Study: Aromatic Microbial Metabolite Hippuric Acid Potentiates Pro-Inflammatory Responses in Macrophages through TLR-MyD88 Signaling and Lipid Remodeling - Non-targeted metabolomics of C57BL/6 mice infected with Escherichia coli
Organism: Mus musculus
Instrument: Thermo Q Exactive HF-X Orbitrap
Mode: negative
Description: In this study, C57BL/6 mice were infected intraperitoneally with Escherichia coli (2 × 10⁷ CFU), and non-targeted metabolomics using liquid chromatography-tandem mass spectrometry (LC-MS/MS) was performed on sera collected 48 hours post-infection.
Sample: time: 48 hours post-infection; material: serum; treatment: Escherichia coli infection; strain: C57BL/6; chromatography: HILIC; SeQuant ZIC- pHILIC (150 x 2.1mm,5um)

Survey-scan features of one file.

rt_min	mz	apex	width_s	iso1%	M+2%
11.32	96.9627	8.1e5	11	-	-
11.32	424.8993	3.6e5	10	-	-
11.32	217.0161	2.6e5	12	-	-
11.32	191.0354	2.3e5	15	-	-
11.32	388.9533	2.1e5	11	-	-
11.34	191.0264	3.7e5	19	-	-
11.36	174.9526	1.4e6	13	-	-
11.36	174.9378	4.3e5	6	-	-
11.38	138.0196	3.2e6	13	-	-
11.38	96.9693	2.6e6	4	-	-
11.39	93.0346	3.4e6	7	-	-
11.39	94.9903	2.0e6	9	-	-
11.39	174.9523	1.3e6	39	-	-
11.41	98.9668	3.9e5	26	-	-
11.43	91.0221	2.2e6	9	-	-
11.43	143.1077	1.9e6	29	-	-
11.43	154.9656	9.3e5	27	-	-
11.43	174.9701	2.8e5	35	-	-
11.45	219.1755	3.5e6	39	-	-
11.45	157.9494	3.7e5	119	-	-
11.47	156.9498	2.8e5	47	-	-
11.47	174.9439	2.4e5	15	-	-
11.49	96.9696	2.6e6	12	-	-
11.49	527.8889	2.3e5	85	-	-
11.51	143.1077	1.8e6	13	-	-
11.51	101.0607	1.4e6	31	-	-
11.51	174.9751	4.6e5	18	-	-
11.51	878.8151	3.0e5	21	-	-
11.51	175.0244	2.1e5	9	-	-
11.52	89.0244	1.1e6	52	-	-
11.54	205.0354	1.3e6	8	9	-
11.54	174.9650	2.8e5	22	-	-
11.56	352.9251	6.9e5	125	-	-
11.56	528.8896	2.2e5	83	-	-
11.58	214.9368	2.6e6	20	-	-
11.58	96.9697	2.5e6	15	-	-
11.60	138.0196	2.9e6	12	-	-
11.60	612.7588	3.1e5	14	30	-
11.60	790.8327	2.5e5	21	-	-
11.60	305.8756	2.4e5	17	33	42
11.60	727.7975	2.1e5	76	64	-
11.62	101.0607	1.3e6	7	-	-
11.62	174.9377	3.6e5	20	-	-
11.62	272.9334	3.0e5	82	-	-
11.62	87.7321	2.3e5	128	-	-
11.64	448.8980	2.3e5	62	-	-
11.66	724.8181	2.2e5	38	-	-
11.67	93.0346	3.3e6	16	-	-
11.67	80.9651	2.1e5	15	-	-
11.69	200.9533	1.8e6	9	4	8
11.69	191.0154	5.1e5	23	-	-
11.71	143.1077	1.7e6	8	-	-
11.71	192.5130	4.9e5	9	-	-
11.71	534.8711	3.1e5	122	-	-
11.71	231.9922	2.5e5	12	-	-
11.73	111.0087	2.2e6	12	-	-
11.73	173.0093	1.6e6	10	7	-
11.73	601.1979	4.1e5	9	54	-
11.73	400.4624	2.6e5	10	-	-
11.75	91.0221	2.3e6	7	-	-
11.75	196.9386	1.1e6	35	-	-
11.75	326.8457	4.8e5	19	26	-
11.75	154.9987	2.5e5	11	-	-
11.77	344.3196	8.2e5	21	-	-
11.79	191.0158	4.3e5	11	-	-
11.79	174.9749	3.6e5	35	-	-
11.79	357.9103	2.3e5	125	-	-
11.79	350.9335	2.1e5	18	-	-
11.81	78.9589	2.4e6	10	-	-
11.81	166.0543	9.8e5	52	-	-
11.81	76.9701	3.9e5	190	-	-
11.82	93.0346	3.3e6	11	-	-
11.82	138.0196	3.0e6	10	-	-
11.82	96.9697	2.1e6	14	-	-
11.82	94.9904	1.4e6	8	-	-
11.82	174.9531	1.2e6	16	-	-
11.82	351.9243	7.5e5	126	-	-
11.82	343.8213	2.3e5	27	-	-
11.82	343.3219	2.1e5	23	-	-
11.84	78.9591	2.5e6	26	-	-
11.84	91.0221	2.4e6	15	-	-
11.84	726.7958	1.9e6	81	-	-
11.84	246.9919	2.0e5	12	-	-
11.88	87.7312	2.9e5	128	-	-
11.88	350.9087	2.1e5	25	-	-
11.90	143.1077	1.8e6	7	10	-
11.90	98.9668	4.1e5	30	-	-
11.92	86.9747	4.1e6	15	-	-
11.92	160.8928	3.4e5	16	-	-
11.92	164.8954	2.1e5	15	-	-
11.94	138.0197	2.8e6	7	-	-
11.94	111.0087	1.0e6	27	-	-
11.94	159.8939	4.2e5	15	-	-
11.94	478.8008	2.6e5	14	-	-
11.96	116.9285	1.6e6	21	-	-
11.96	162.8935	5.9e5	14	-	-
11.98	101.0608	1.4e6	17	6	-
11.98	174.9386	3.1e5	17	-	-
11.99	219.1756	3.2e6	18	-	-
11.99	143.1077	1.9e6	12	-	-
11.99	129.0193	6.7e5	11	-	-
12.01	85.0295	3.4e5	34	-	-
12.05	94.9903	1.2e6	15	-	-
12.05	80.9652	2.2e5	21	-	-
12.07	138.0197	2.8e6	14	-	-
12.07	550.8313	8.5e5	120	-	-
12.07	174.9373	3.5e5	5	-	-
12.07	147.0299	2.3e5	10	-	-
12.07	350.9334	2.1e5	37	-	-
12.11	91.0221	2.3e6	25	-	-
12.11	94.9903	1.1e6	11	-	-
12.11	329.0121	9.0e5	10	7	10
12.13	101.0608	1.3e6	5	-	-
12.13	174.9525	9.6e5	17	-	-
12.14	358.9068	7.5e5	157	-	-
12.18	87.0451	9.0e5	5	-	-
12.18	198.9377	8.6e5	16	-	-
12.18	163.1128	2.2e5	135	-	-
12.22	116.9285	1.4e6	3	-	-
12.22	174.9525	8.9e5	25	-	-
12.24	138.0197	2.6e6	6	-	-
12.26	78.9591	2.3e6	14	-	-
12.26	174.9525	1.0e6	35	-	-
12.26	350.9085	2.0e5	49	-	-
12.28	219.1755	3.1e6	6	-	-
12.28	143.1077	1.8e6	14	-	-
12.30	89.0244	8.5e5	6	-	-
12.30	178.8843	2.8e5	42	-	-
12.30	724.8329	2.7e5	29	-	-
12.33	116.9285	2.2e6	19	-	-
12.33	275.8821	1.4e6	73	-	-
12.33	194.9059	1.3e6	15	-	-
12.35	196.9387	1.4e6	23	-	-
12.37	174.9383	2.9e5	51	-	-
12.39	143.1077	1.7e6	5	-	-
12.39	272.8877	6.6e5	77	-	-
12.41	196.8949	4.9e5	98	-	-
12.41	276.8804	3.8e5	73	-	-
12.43	219.1755	2.9e6	6	-	-
12.43	174.9752	2.7e5	24	-	-
12.43	174.9371	2.3e5	17	-	-
12.45	86.9747	3.5e6	27	-	-
12.45	93.0346	3.2e6	12	-	-
12.45	174.9612	9.9e5	68	-	-
12.45	87.0451	9.0e5	18	-	-
12.45	174.9531	7.0e5	16	-	-
12.45	156.9499	2.6e5	40	-	-
12.45	350.9329	2.1e5	29	-	-
12.46	89.0244	9.2e5	28	-	-
12.46	327.8397	3.6e5	36	-	-
12.52	78.9591	1.9e6	10	-	-
12.54	138.0197	2.8e6	18	-	-
12.54	91.0221	2.3e6	20	-	-
12.54	143.1077	1.8e6	11	-	-
12.54	196.9387	1.4e6	6	-	-
12.54	101.0608	1.3e6	11	-	-
12.54	374.8666	9.2e5	125	-	-
12.54	166.0543	9.1e5	86	-	-
12.56	194.9059	1.3e6	9	-	-
12.60	157.1234	1.4e6	5	-	-
12.62	96.9697	1.6e6	9	-	-
12.62	174.9754	2.6e5	21	-	-
12.63	116.9285	2.0e6	18	-	-
12.63	256.8716	5.8e5	96	-	-
12.63	98.9668	3.6e5	52	-	-
12.63	276.8861	2.4e5	94	-	-
12.67	196.9387	1.4e6	14	-	-
12.71	227.9927	4.5e5	92	-	-
12.73	143.1077	1.8e6	16	-	-
12.73	115.0764	1.4e6	15	-	-
12.75	219.1755	3.4e6	17	-	-
12.75	86.9747	2.9e6	20	-	-
12.75	156.9423	2.1e5	8	-	-
12.77	101.0608	1.2e6	17	-	-
12.78	96.9697	1.6e6	8	-	-
12.78	154.0623	4.9e5	89	-	-
12.80	138.0197	2.6e6	5	-	-
12.80	582.8053	3.0e5	104	-	-
12.80	174.9749	2.4e5	12	-	-
12.82	131.0825	3.8e5	12	-	-
12.84	87.0452	8.1e5	8	6	-
12.84	174.9524	7.5e5	23	-	-
12.86	129.0921	6.7e5	376	-	-
12.88	196.9387	1.4e6	8	-	-
12.88	342.3166	2.4e5	28	-	-
12.90	157.1234	1.5e6	45	-	-
12.94	84.0091	4.1e6	5	-	-
12.95	116.9285	2.1e6	21	-	-
12.95	114.9330	1.0e6	9	-	-
12.95	87.0451	8.6e5	5	-	-
12.97	143.1077	1.9e6	12	-	-
12.97	288.9015	1.3e6	10	-	-
12.97	174.9751	2.4e5	44	-	-
12.97	179.8826	2.2e5	9	-	-
12.99	229.9880	2.1e5	68	-	-
13.01	101.0608	1.2e6	6	-	-
13.03	115.0764	1.3e6	15	-	-
13.05	138.0197	2.6e6	5	-	-
13.05	87.0451	7.9e5	6	-	-
13.05	89.0244	7.9e5	19	-	-
